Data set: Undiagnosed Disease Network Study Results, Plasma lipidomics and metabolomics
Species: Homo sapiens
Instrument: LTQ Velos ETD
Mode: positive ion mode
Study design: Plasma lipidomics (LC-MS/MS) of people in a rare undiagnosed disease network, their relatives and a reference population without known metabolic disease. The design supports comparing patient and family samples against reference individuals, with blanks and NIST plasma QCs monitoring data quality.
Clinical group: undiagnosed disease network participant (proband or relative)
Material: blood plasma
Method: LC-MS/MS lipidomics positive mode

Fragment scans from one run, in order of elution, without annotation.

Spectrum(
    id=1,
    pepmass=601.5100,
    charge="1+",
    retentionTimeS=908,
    masses=[203.1399,204.1556,205.2244,239.2168,269.2817,270.2453,271.2536,313.2730,314.3008,315.2894,344.3264,368.3607,369.3237,583.6383],
    heights=[3,4,1,1,5,8,4,59,100,68,2,2,2,2]
)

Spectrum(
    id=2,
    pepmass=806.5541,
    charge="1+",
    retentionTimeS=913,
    masses=[184.0216,660.5148,661.4730,662.4475,688.4869,689.4900,690.5461,706.4833,747.5108,760.5565],
    heights=[8,19,100,7,2,15,18,12,1,15]
)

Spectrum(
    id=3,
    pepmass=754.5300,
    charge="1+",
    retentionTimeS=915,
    masses=[183.9990,185.0288,186.0699,595.5888,608.5654,613.4413,669.3054,673.3365,695.4595,696.5591,697.4570,722.8199,736.4818,737.2594],
    heights=[100,29,12,2,2,4,2,2,6,3,3,2,8,5]
)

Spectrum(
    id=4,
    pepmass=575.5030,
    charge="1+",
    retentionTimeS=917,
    masses=[135.0937,137.1195,149.0931,161.1696,163.1379,175.0948,177.1726,189.1495,239.1391,245.1715,263.1731,319.2126,501.5496,575.5081],
    heights=[7,6,8,8,11,8,9,7,40,16,57,61,18,100]
)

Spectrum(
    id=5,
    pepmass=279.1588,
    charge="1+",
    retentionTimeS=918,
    masses=[149.0233],
    heights=[100]
)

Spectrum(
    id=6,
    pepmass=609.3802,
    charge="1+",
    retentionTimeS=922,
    masses=[184.0144,185.0748,354.9892,471.4291,525.0901,527.2264,535.2645,549.2689,551.3776,590.4673,591.5503,592.5724,598.9243,600.7211],
    heights=[73,17,31,8,10,7,7,8,26,7,100,24,7,7]
)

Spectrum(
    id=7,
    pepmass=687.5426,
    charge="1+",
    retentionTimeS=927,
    masses=[184.0532,546.4830,564.5581,602.1588,605.1324,627.7641,629.3207,630.4160,643.6748,669.5568,670.5496],
    heights=[100,1,3,1,1,1,3,1,1,13,1]
)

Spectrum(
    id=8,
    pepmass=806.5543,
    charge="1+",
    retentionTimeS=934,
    masses=[183.9900,222.0088,341.0934,477.2461,478.3150,537.2425,606.3796,620.7076,621.4350,648.4832,649.4062,650.4105,666.4191,760.4780],
    heights=[11,15,5,10,5,62,23,9,92,13,34,100,10,14]
)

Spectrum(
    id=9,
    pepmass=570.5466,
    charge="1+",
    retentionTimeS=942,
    masses=[121.0506,123.0886,135.0458,137.1557,149.1675,158.1350,172.1854,207.2125,225.1466,254.2354,271.3087,272.2679,328.2982,496.5076],
    heights=[4,5,9,5,5,4,3,5,47,22,7,100,16,14]
)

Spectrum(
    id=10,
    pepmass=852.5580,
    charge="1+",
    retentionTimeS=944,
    masses=[203.0141,264.9561,282.9536,283.8276,570.5145,592.5223,610.4551,792.4833],
    heights=[1,2,100,1,36,37,9,1]
)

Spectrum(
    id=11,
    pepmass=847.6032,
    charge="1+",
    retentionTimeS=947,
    masses=[184.2131,282.9104,565.8038,573.4254,587.4692,751.5794,762.3074,763.1190,765.1753,788.2811,789.4945,803.7347,811.7702,829.7869],
    heights=[19,54,26,18,41,47,41,18,38,100,81,19,38,32]
)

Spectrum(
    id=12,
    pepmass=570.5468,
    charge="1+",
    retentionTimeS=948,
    masses=[121.0996,123.0263,135.0994,137.0923,149.1268,207.1970,225.1804,254.2869,271.3231,272.3277,328.4092,496.6006,514.4996,552.5365],
    heights=[4,4,8,5,5,5,52,20,6,100,16,10,4,4]
)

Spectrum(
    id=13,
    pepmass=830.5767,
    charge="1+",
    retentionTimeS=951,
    masses=[184.0831,645.5306,684.7498,685.5364,743.5224,745.3087,748.5853,770.4241,771.4782,772.6917,784.7155,801.0283,812.7357,813.4883],
    heights=[44,68,36,44,43,69,100,28,79,74,26,20,53,23]
)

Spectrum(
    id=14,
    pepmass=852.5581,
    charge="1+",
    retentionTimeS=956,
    masses=[265.0443,283.0075,570.5867,592.5735,598.2805,610.5906,698.6423,765.4965,767.6008,792.5775,793.6777,794.6923,804.6089,834.8404],
    heights=[4,100,39,43,3,7,4,3,4,13,22,10,3,3]
)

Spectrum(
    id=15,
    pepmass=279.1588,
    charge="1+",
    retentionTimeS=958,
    masses=[149.0232],
    heights=[100]
)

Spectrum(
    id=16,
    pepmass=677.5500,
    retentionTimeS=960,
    masses=[124.9999,184.0734,185.0771,186.0779],
    heights=[2,100,29,13]
)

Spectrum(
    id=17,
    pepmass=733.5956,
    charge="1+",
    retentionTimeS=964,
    masses=[184.0003,185.1845,552.5256,606.8556,608.3336,620.2861,657.5970,674.5102,675.6537,697.5858,698.4656,705.0809,715.5580,716.4572],
    heights=[100,9,4,9,4,4,5,7,14,8,11,6,78,6]
)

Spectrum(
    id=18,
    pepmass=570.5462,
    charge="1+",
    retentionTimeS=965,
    masses=[121.0425,123.0978,135.0811,137.1022,149.1807,151.1019,158.1841,207.2351,225.1705,254.2748,271.3071,272.2785,328.3168,496.5259],
    heights=[4,5,9,4,6,3,4,5,46,19,6,100,13,12]
)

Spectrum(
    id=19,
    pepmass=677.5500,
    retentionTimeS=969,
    masses=[184.0451,185.0221,186.0360,659.4880],
    heights=[100,33,17,18]
)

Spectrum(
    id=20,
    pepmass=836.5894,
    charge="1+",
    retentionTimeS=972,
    masses=[184.1517,492.7904,494.5933,511.3226,641.6224,650.8187,651.7088,704.6529,776.6307,778.5624,779.4971,800.6093,804.7332,818.6801],
    heights=[5,6,11,5,4,5,51,4,8,100,4,4,26,53]
)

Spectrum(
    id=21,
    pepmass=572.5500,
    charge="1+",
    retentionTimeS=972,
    masses=[135.0835,136.0590,137.1198,149.1225,225.1921,226.2051,254.2943,255.2873,272.2741,273.2889,274.2942,328.3307,329.3311,572.5477],
    heights=[8,5,5,6,40,29,19,18,80,83,11,10,14,100]
)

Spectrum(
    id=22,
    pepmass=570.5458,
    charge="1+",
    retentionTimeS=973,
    masses=[121.0669,135.0802,137.1252,149.1720,151.1895,158.1955,225.2632,254.3189,271.2634,272.3130,299.3452,328.3550,496.5709,514.5797],
    heights=[4,8,5,5,4,3,43,20,8,100,3,17,13,2]
)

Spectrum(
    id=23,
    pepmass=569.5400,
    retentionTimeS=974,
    masses=[121.0750,123.0506,135.0551,137.0544,149.0702,158.1408,207.1553,225.1373,254.2408,271.2788,272.2318,328.3062,496.4752,569.5379],
    heights=[4,5,9,4,6,4,4,46,20,7,100,11,13,5]
)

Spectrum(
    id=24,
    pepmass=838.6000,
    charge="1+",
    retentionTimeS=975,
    masses=[92.0932,118.0244,184.0735,239.9187,250.9151,268.9277,296.8437,457.1634,475.1219,504.2392,522.2083,525.8488,610.5439,800.2068],
    heights=[7,7,100,7,26,13,7,22,7,26,11,7,16,7]
)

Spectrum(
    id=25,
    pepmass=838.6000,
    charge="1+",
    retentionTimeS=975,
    masses=[184.1485,504.2579,596.2955,653.7737,697.6251,698.6355,756.7015,779.5686,780.6439,802.5784,803.6856,806.7144,807.8857,820.6159],
    heights=[4,3,3,5,5,16,5,5,15,100,6,4,2,7]
)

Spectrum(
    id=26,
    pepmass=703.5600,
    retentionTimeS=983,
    masses=[184.0482,185.0279,186.0384,684.6279,685.5624],
    heights=[100,30,13,3,13]
)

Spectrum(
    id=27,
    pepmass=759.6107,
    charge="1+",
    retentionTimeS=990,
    masses=[184.0942,487.2544,574.7312,576.5214,577.4678,597.4246,620.8743,700.4421,701.5731,715.8608,723.6065,726.7075,741.6718,750.9708],
    heights=[20,5,3,30,6,3,3,100,10,7,5,3,5,3]
)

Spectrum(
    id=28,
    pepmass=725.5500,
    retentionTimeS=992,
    masses=[146.9818,501.4871,519.4964,520.4982,540.4756,541.4785,542.4810,664.4673,665.4705,666.4740,725.5474],
    heights=[14,2,3,1,19,100,46,6,77,44,9]
)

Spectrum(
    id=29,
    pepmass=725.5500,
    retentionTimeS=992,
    masses=[540.6011,541.5702,542.5650,664.8380,665.6211,666.4866],
    heights=[1,5,3,13,100,46]
)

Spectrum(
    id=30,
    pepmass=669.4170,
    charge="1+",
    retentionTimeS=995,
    masses=[487.3654,522.4532,533.7145,543.4987,544.5049,545.4944,576.2328,579.0673,595.4193,609.9319,611.3553,626.5538,637.2870,651.3598],
    heights=[3,5,7,5,19,13,4,5,6,3,100,3,4,13]
)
